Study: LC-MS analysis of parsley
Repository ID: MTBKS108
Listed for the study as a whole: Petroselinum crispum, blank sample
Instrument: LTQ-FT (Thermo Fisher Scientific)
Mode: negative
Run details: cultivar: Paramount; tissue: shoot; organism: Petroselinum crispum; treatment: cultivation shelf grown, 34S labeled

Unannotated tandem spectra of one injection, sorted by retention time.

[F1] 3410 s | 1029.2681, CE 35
m_z = [569.2001, 636.3705, 639.4833, 704.6139, 757.0259, 854.5542, 944.4735, 986.3572, 1011.6772, 1012.6924]
abundance = [46, 28, 21, 74, 34, 37, 100, 82, 46, 13]

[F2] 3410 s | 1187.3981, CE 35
m_z = [587.3118, 669.7111, 676.7268, 713.0684, 1049.4763, 1066.5134, 1169.9038]
abundance = [66, 24, 40, 100, 15, 28, 47]

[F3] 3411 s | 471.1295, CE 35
m_z = [145.0432, 162.9967, 163.9753, 307.1356, 308.1837, 325.1557, 326.1452, 427.2567, 428.2986]
abundance = [7, 69, 15, 100, 52, 55, 27, 17, 27]

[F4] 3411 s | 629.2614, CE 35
m_z = [585.3296]
abundance = [100]

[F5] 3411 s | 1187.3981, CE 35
m_z = [773.2665, 1058.4534, 1102.4552, 1106.1804, 1125.3513, 1146.2319, 1169.5264]
abundance = [83, 29, 82, 69, 29, 100, 96]

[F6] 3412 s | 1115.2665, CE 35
m_z = [569.3168, 791.9420, 1035.2748, 1039.2672]
abundance = [100, 81, 81, 23]

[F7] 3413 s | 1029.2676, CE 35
m_z = [485.9304, 635.3257, 636.4656, 716.5385, 853.7904, 924.4200, 967.4435, 984.7078, 986.3796, 997.2834]
abundance = [16, 5, 49, 19, 13, 12, 5, 9, 100, 14]

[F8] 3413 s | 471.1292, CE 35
m_z = [145.0623, 162.9840, 164.0220, 307.1614, 308.1645, 325.1284, 326.1760, 427.2107, 428.2302]
abundance = [5, 65, 11, 100, 33, 56, 22, 22, 19]

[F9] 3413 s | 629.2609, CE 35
m_z = [585.3461]
abundance = [100]

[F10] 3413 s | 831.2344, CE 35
m_z = [786.7439, 787.3544]
abundance = [16, 100]

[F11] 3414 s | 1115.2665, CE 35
m_z = [563.5820, 611.4043, 628.3716, 642.1647, 697.4877, 1027.4742, 1033.2229, 1055.3672, 1071.1338, 1097.6448]
abundance = [26, 39, 5, 36, 46, 16, 42, 16, 20, 100]

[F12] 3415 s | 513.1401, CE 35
m_z = [162.9791, 325.1336, 349.1571, 367.1873, 411.1656, 469.3056]
abundance = [40, 7, 100, 4, 5, 30]

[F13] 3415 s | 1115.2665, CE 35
m_z = [533.2222, 557.2115, 876.6455, 885.9584, 953.2692, 985.4467, 1027.3131, 1028.2628, 1071.4355, 1087.8177]
abundance = [12, 13, 12, 10, 14, 10, 33, 59, 100, 10]

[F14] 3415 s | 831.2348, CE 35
m_z = [786.8097, 787.4152]
abundance = [19, 100]

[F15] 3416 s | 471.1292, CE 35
m_z = [145.0764, 162.9781, 163.9926, 307.1633, 308.2381, 325.1155, 326.2064, 427.2341, 428.2996]
abundance = [6, 57, 5, 100, 14, 62, 9, 30, 6]

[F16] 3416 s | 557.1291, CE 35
m_z = [471.2710, 513.1777]
abundance = [3, 100]

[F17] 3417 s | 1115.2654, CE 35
m_z = [545.3683, 581.1682, 670.3636, 671.7961, 985.3356, 994.5695, 1027.4076, 1035.4144, 1082.9307, 1097.4275]
abundance = [23, 31, 33, 56, 44, 28, 39, 25, 100, 51]

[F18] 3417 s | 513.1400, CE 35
m_z = [162.9450, 325.0608, 349.1241, 367.2583, 411.2645, 469.1979]
abundance = [45, 7, 100, 4, 5, 31]

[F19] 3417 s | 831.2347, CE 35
m_z = [787.2625]
abundance = [100]

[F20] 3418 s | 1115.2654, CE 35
m_z = [640.4276, 941.5842, 986.5359, 987.2471, 1025.4518, 1027.6592, 1028.2736, 1029.6727, 1071.4661, 1072.3823]
abundance = [17, 49, 15, 16, 21, 23, 100, 33, 16, 27]

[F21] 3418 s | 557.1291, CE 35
m_z = [513.1969]
abundance = [100]

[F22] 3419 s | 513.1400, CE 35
m_z = [163.0893, 325.2522, 349.1429, 411.1154, 469.2161]
abundance = [41, 5, 100, 7, 37]

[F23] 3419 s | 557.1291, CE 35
m_z = [473.3014, 513.2274, 514.3387, 515.1800]
abundance = [5, 9, 21, 100]

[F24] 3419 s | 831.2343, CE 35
m_z = [787.2933]
abundance = [100]

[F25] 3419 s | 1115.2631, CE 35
m_z = [866.1978, 907.3879, 910.3481, 911.4869, 940.3706, 952.6927, 1028.2727, 1071.0944, 1083.7139, 1097.8503]
abundance = [34, 46, 44, 33, 47, 35, 88, 83, 60, 100]

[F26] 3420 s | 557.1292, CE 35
m_z = [513.1642]
abundance = [100]

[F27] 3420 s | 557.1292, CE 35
m_z = [513.2177, 514.1959]
abundance = [37, 100]

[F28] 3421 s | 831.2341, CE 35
m_z = [787.2822]
abundance = [100]

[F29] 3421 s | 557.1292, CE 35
m_z = [513.1475, 515.1295]
abundance = [5, 100]

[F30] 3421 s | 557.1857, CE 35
m_z = [471.2742, 513.1483]
abundance = [3, 100]

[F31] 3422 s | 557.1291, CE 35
m_z = [472.3051, 513.2481, 514.2426]
abundance = [3, 37, 100]

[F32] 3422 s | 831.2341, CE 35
m_z = [787.3398, 788.3826]
abundance = [100, 8]

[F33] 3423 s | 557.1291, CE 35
m_z = [473.2687, 513.3632, 514.2374, 515.2008]
abundance = [5, 12, 12, 100]

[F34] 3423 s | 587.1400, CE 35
m_z = [269.0842, 283.1549, 455.1730, 463.4103, 473.1609, 487.1928, 527.4034, 541.3036, 545.3098, 569.2782]
abundance = [100, 5, 6, 6, 6, 11, 11, 14, 50, 7]

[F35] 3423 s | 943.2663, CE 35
m_z = [291.0846, 471.2078, 617.4081, 684.3085, 763.3130, 779.3205, 898.3121, 899.2831, 913.7405, 924.2056]
abundance = [25, 100, 18, 15, 36, 56, 40, 47, 19, 34]

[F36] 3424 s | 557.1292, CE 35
m_z = [513.2054, 514.1921]
abundance = [61, 100]

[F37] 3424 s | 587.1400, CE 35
m_z = [268.9737, 283.1259, 335.1959, 487.2579, 527.2054, 541.3236, 543.1052, 545.2286, 546.1509, 569.2977]
abundance = [100, 8, 5, 15, 15, 7, 7, 73, 5, 5]

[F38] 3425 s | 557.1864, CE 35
m_z = [471.2706, 513.1837]
abundance = [4, 100]

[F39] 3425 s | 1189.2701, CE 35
m_z = [557.2337, 699.4280, 1144.5363, 1145.2810]
abundance = [8, 6, 15, 100]

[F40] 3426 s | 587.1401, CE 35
m_z = [268.0351, 269.0480, 283.0650, 323.0093, 487.2096, 527.3140, 541.2538, 545.2927, 546.2828, 568.9796]
abundance = [10, 100, 6, 4, 12, 19, 9, 72, 5, 7]

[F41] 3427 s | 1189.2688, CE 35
m_z = [628.9241, 1012.0964, 1103.1443, 1145.1029]
abundance = [3, 4, 4, 100]

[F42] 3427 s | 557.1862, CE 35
m_z = [471.2188, 513.1470]
abundance = [3, 100]

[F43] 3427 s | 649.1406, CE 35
m_z = [480.3757, 491.4014, 517.3294, 547.5018, 563.2742, 605.4465, 611.2008, 617.4260, 630.7424, 631.5954]
abundance = [10, 18, 17, 11, 13, 100, 11, 12, 27, 52]

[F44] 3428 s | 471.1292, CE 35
m_z = [145.0269, 163.0394, 307.1344, 325.1183, 427.3052]
abundance = [6, 58, 100, 53, 29]

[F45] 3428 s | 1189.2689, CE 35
m_z = [471.4026, 918.4498, 1145.2312]
abundance = [5, 3, 100]

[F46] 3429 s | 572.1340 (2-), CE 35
m_z = [471.2298, 472.2674, 539.0980, 551.5106, 587.2399, 605.2659, 606.2692, 629.3591, 673.1910, 674.2251]
abundance = [49, 10, 22, 7, 16, 100, 22, 7, 27, 9]

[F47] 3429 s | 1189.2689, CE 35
m_z = [1145.2368]
abundance = [100]

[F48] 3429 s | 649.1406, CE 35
m_z = [417.3254, 468.3583, 516.4787, 560.3548, 588.4843, 604.7714, 605.4540, 617.4031, 630.4624, 631.3593]
abundance = [13, 12, 14, 17, 10, 24, 100, 10, 19, 37]

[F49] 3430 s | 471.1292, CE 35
m_z = [145.0507, 162.9926, 307.1906, 325.1746, 427.2585]
abundance = [6, 56, 100, 56, 30]

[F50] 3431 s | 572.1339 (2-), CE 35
m_z = [471.2076, 472.2007, 495.1867, 539.1797, 587.2390, 605.2531, 606.2147, 629.3712, 631.2485, 673.1235]
abundance = [44, 9, 7, 20, 14, 100, 16, 7, 7, 23]

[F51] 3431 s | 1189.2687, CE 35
m_z = [1145.2441]
abundance = [100]

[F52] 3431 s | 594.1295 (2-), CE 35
m_z = [284.1294, 285.1345, 299.1144, 300.1547, 473.4025, 533.1280, 548.2934, 550.4812, 575.4200, 576.5519]
abundance = [30, 9, 100, 56, 13, 8, 12, 11, 11, 8]

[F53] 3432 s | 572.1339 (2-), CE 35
m_z = [471.2233, 472.1888, 539.1046, 540.1194, 587.2779, 605.2739, 606.2800, 629.3229, 673.1672, 674.1072]
abundance = [43, 15, 24, 7, 14, 100, 26, 9, 30, 6]

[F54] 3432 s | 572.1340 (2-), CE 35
m_z = [471.1910, 472.2325, 495.1519, 539.0847, 587.2430, 605.2715, 606.3245, 629.3180, 673.1368, 674.0728]
abundance = [46, 13, 6, 20, 16, 100, 18, 11, 26, 7]

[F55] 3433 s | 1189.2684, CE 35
m_z = [1145.1936]
abundance = [100]

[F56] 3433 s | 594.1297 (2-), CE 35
m_z = [272.1523, 283.9831, 299.1019, 300.2336, 461.1406, 512.7350, 547.3884, 549.2202, 551.6319, 575.4246]
abundance = [4, 23, 100, 41, 6, 5, 16, 9, 4, 11]

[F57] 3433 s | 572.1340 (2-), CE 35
m_z = [471.1660, 472.2968, 495.1883, 539.0992, 551.3812, 587.3486, 605.2872, 606.2812, 631.2787, 673.1517]
abundance = [38, 15, 9, 26, 10, 14, 100, 23, 10, 24]

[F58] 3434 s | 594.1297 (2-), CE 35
m_z = [285.0496, 299.3685, 300.1534, 341.7106, 534.5074, 550.1671, 556.0792, 562.6384, 572.3319, 577.5214]
abundance = [9, 92, 100, 13, 34, 14, 15, 12, 19, 21]

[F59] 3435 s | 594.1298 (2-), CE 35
m_z = [284.0447, 285.1409, 299.1147, 300.1629, 341.3854, 418.2684, 546.1613, 547.3636, 550.5881, 575.4487]
abundance = [22, 9, 100, 34, 10, 11, 9, 12, 10, 7]

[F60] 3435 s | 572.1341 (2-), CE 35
m_z = [471.1944, 472.1870, 539.1276, 551.3383, 587.1994, 605.2613, 606.3900, 629.3368, 673.1604, 674.1815]
abundance = [38, 14, 29, 6, 15, 100, 26, 7, 23, 10]

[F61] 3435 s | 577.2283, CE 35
m_z = [174.8230, 337.1581, 423.5179, 429.4380, 459.2530, 517.1852, 531.3651, 533.4070, 547.4360, 559.2574]
abundance = [28, 9, 14, 7, 33, 83, 12, 8, 11, 100]

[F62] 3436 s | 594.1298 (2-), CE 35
m_z = [285.0905, 299.0983, 300.1412, 301.0845, 415.1718, 474.2847, 492.9492, 550.2050, 573.4832, 576.2908]
abundance = [34, 91, 100, 19, 26, 28, 16, 62, 27, 25]

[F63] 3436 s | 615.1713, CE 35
m_z = [307.1425, 425.3224, 427.2946, 451.1909, 469.2861, 471.2612, 509.3676, 513.1859, 553.3127, 597.3587]
abundance = [19, 17, 37, 16, 100, 85, 20, 22, 20, 11]

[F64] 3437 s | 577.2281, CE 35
m_z = [175.0484, 423.2401, 459.3319, 481.4675, 515.2947, 517.4167, 531.4304, 533.4568, 541.3028, 559.3733]
abundance = [16, 10, 11, 8, 6, 34, 9, 8, 13, 100]

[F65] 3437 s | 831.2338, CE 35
m_z = [787.2592]
abundance = [100]

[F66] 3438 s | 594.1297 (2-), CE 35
m_z = [284.0441, 285.1346, 299.2536, 300.1513, 341.1038, 452.4925, 481.2634, 550.7849, 572.3400, 575.7999]
abundance = [39, 41, 100, 75, 28, 15, 14, 21, 47, 21]

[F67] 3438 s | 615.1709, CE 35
m_z = [349.1221, 427.2484, 451.3080, 469.1986, 471.2419, 509.2232, 513.1498, 553.2300, 571.1450, 597.4561]
abundance = [10, 40, 20, 100, 88, 20, 20, 17, 15, 12]

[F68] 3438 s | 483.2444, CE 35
m_z = [437.3164, 439.2950]
abundance = [100, 6]

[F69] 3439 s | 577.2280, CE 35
m_z = [174.8105, 215.0440, 459.2466, 487.3900, 497.3179, 514.8808, 517.3077, 533.5876, 541.1558, 559.3143]
abundance = [11, 10, 25, 8, 7, 9, 89, 17, 13, 100]

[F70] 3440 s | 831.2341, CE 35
m_z = [786.8347, 787.4675, 813.3157]
abundance = [26, 100, 3]

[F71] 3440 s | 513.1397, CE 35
m_z = [163.0385, 325.2291, 349.2244, 469.2813]
abundance = [37, 6, 100, 30]

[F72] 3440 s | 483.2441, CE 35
m_z = [437.2854]
abundance = [100]

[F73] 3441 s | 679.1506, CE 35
m_z = [502.4326, 503.3148, 576.2988, 632.9847, 635.2281, 647.3471, 660.2785]
abundance = [7, 12, 9, 4, 100, 5, 4]

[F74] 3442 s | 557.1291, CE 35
m_z = [471.2336, 513.1717]
abundance = [3, 100]

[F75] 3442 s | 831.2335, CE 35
m_z = [786.7756, 787.4438]
abundance = [16, 100]

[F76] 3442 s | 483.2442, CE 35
m_z = [437.3484]
abundance = [100]

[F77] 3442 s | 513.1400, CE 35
m_z = [163.0304, 325.1873, 349.1823, 469.2496]
abundance = [39, 7, 100, 37]

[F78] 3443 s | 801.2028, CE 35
m_z = [285.1667, 665.2551, 771.2773, 783.2646]
abundance = [4, 16, 63, 100]

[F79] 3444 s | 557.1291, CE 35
m_z = [471.3038, 513.1815]
abundance = [3, 100]

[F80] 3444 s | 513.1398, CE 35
m_z = [163.0483, 325.2501, 349.1882, 367.0604, 469.2332]
abundance = [50, 8, 100, 3, 35]

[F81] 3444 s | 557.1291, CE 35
m_z = [351.1360, 455.3855, 473.3425, 513.2444, 514.2448, 515.2194, 541.4034]
abundance = [4, 5, 3, 5, 22, 100, 5]

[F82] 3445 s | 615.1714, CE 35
m_z = [307.2291, 325.2161, 427.3419, 451.2696, 469.2441, 471.1967, 509.3430, 513.2758, 553.1966, 571.2582]
abundance = [13, 11, 35, 18, 76, 100, 9, 25, 12, 9]

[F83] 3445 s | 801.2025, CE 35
m_z = [665.2549, 771.2801, 783.2399]
abundance = [16, 63, 100]

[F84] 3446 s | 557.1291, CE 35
m_z = [513.1993]
abundance = [100]

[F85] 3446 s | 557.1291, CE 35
m_z = [513.2458, 514.1948]
abundance = [71, 100]

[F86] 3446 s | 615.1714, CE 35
m_z = [307.1422, 425.2027, 427.2756, 451.2008, 469.2109, 471.1743, 509.3347, 513.2842, 553.2762, 571.3740]
abundance = [14, 7, 27, 8, 51, 100, 9, 20, 15, 8]

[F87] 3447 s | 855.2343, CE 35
m_z = [587.2456, 767.4221, 810.6491, 811.2940]
abundance = [6, 3, 10, 100]

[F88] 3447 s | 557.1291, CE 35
m_z = [301.2178, 455.4208, 470.8358, 473.2669, 513.2452, 514.7060, 515.3459, 517.3668, 536.7111, 541.3487]
abundance = [5, 4, 3, 7, 10, 34, 100, 3, 4, 5]

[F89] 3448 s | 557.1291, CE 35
m_z = [472.2028, 513.3326, 514.2136]
abundance = [3, 16, 100]

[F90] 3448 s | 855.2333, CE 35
m_z = [587.1329, 767.2087, 811.1132]
abundance = [6, 4, 100]

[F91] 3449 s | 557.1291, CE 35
m_z = [301.1340, 473.4038, 499.4427, 513.3549, 514.3480, 515.2042, 541.4168]
abundance = [3, 4, 4, 10, 15, 100, 3]

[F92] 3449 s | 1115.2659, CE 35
m_z = [547.4951, 556.1996, 845.5658, 985.3075, 1005.4496, 1027.2843, 1042.0776, 1052.3391, 1071.1036, 1096.4436]
abundance = [6, 6, 6, 4, 12, 100, 5, 9, 60, 7]

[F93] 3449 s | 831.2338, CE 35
m_z = [787.3229, 788.3376, 813.8595]
abundance = [100, 28, 5]

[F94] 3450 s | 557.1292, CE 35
m_z = [513.2210, 514.1927]
abundance = [61, 100]

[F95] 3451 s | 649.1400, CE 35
m_z = [272.1771, 373.1749, 400.4268, 547.3232, 586.4026, 589.5969, 605.2913, 613.3107, 618.4175, 631.4647]
abundance = [7, 4, 4, 14, 4, 4, 100, 5, 4, 20]

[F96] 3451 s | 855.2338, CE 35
m_z = [811.2164]
abundance = [100]

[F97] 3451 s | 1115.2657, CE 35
m_z = [527.3273, 563.5746, 821.4052, 845.0808, 953.6270, 971.3280, 1027.1663, 1070.6917, 1071.4016, 1096.4448]
abundance = [11, 8, 8, 14, 15, 9, 100, 24, 19, 19]

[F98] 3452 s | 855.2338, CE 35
m_z = [587.2978, 606.1797, 632.5118, 678.6800, 766.9556, 770.3013, 793.2905, 811.2073, 812.3032, 833.6924]
abundance = [9, 5, 3, 3, 3, 3, 6, 100, 93, 4]

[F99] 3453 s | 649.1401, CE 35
m_z = [272.1293, 417.3586, 457.3970, 547.3188, 563.0362, 604.2483, 605.2146, 613.3589, 630.3755, 631.3327]
abundance = [48, 13, 11, 18, 12, 15, 100, 17, 30, 40]

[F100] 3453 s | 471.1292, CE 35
m_z = [145.0161, 163.0417, 307.0981, 325.1232, 369.2446, 427.2320]
abundance = [6, 65, 100, 52, 4, 37]

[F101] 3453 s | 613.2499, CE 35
m_z = [226.9708, 407.4193, 468.9953, 523.1868, 527.3674, 541.5190, 568.7631, 569.3940, 585.3595, 595.5291]
abundance = [38, 30, 38, 35, 76, 57, 49, 100, 29, 94]

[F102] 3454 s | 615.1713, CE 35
m_z = [307.1530, 325.2051, 427.2413, 451.2194, 469.2347, 471.1056, 472.2252, 513.1559, 514.2209, 553.1802]
abundance = [12, 5, 18, 10, 25, 100, 22, 16, 5, 9]

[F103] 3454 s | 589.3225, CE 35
m_z = [269.1568, 270.1721, 271.2418, 446.5107, 490.8931, 544.3859, 545.3510, 547.2568, 568.4167, 571.1910]
abundance = [17, 19, 23, 14, 16, 24, 30, 100, 25, 36]

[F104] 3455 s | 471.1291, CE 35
m_z = [145.0587, 162.9937, 307.1974, 325.2271, 427.2034]
abundance = [7, 43, 100, 57, 32]

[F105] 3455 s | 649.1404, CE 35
m_z = [272.1152, 375.3063, 547.5496, 587.2784, 589.3262, 604.2769, 605.3265, 617.5984, 630.4597, 631.2263]
abundance = [36, 13, 10, 8, 7, 9, 100, 7, 14, 8]

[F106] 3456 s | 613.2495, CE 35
m_z = [450.4000, 511.2158, 525.3730, 527.3549, 541.5461, 567.0204, 568.7885, 569.4725, 583.3212, 595.1028]
abundance = [41, 29, 37, 28, 45, 39, 84, 100, 44, 64]

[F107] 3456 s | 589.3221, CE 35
m_z = [265.2428, 269.1520, 270.2006, 308.9789, 353.2957, 489.3829, 544.9645, 545.6069, 547.2772, 571.3913]
abundance = [21, 42, 90, 26, 21, 21, 41, 55, 100, 91]

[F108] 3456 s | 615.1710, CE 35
m_z = [307.1424, 325.2557, 427.2411, 451.1725, 469.2079, 470.3001, 471.1918, 472.3057, 513.1957, 553.2440]
abundance = [11, 6, 16, 9, 23, 9, 100, 25, 16, 7]

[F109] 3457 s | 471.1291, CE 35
m_z = [145.0645, 163.0417, 307.1853, 325.1716, 427.2736]
abundance = [7, 54, 100, 54, 31]

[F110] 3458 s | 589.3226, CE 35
m_z = [269.2032, 270.0983, 271.2870, 470.4103, 528.5121, 529.5504, 545.3233, 547.2562, 558.7519, 571.2120]
abundance = [36, 26, 22, 23, 20, 27, 69, 84, 35, 100]

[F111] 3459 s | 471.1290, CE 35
m_z = [145.0938, 163.0365, 164.0682, 307.1351, 308.2206, 325.1345, 326.1763, 427.2012, 428.2157]
abundance = [5, 65, 5, 100, 15, 66, 11, 30, 7]

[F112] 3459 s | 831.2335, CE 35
m_z = [788.6456, 789.3231, 801.6624]
abundance = [38, 100, 3]

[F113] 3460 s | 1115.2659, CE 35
m_z = [841.7057, 905.2703, 928.1418, 1027.3823, 1028.8480, 1029.6001, 1070.6949, 1071.3790, 1079.3923, 1096.4938]
abundance = [6, 5, 11, 100, 17, 5, 29, 6, 10, 11]

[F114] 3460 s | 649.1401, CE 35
m_z = [272.1158, 272.9532, 376.7708, 497.1578, 547.2148, 564.1874, 604.6301, 606.1386, 631.2495, 632.3637]
abundance = [40, 22, 14, 28, 14, 27, 14, 100, 20, 56]

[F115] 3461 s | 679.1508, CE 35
m_z = [503.3058, 577.3231, 635.3353, 646.4448, 661.4252]
abundance = [9, 16, 100, 6, 8]

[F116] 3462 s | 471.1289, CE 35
m_z = [145.0768, 162.9936, 164.0796, 307.1324, 308.2071, 325.1183, 326.2208, 427.2519, 428.2682]
abundance = [4, 60, 5, 100, 15, 65, 10, 26, 7]

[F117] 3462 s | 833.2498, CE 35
m_z = [657.1933, 788.2477, 789.2570, 814.4182, 815.4506]
abundance = [6, 24, 100, 6, 11]

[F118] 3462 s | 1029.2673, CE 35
m_z = [580.8412, 651.7233, 789.3610, 867.4979, 877.4783, 905.3087, 943.2878, 985.2474, 1010.7126, 1011.6230]
abundance = [5, 9, 5, 8, 5, 8, 9, 100, 6, 8]
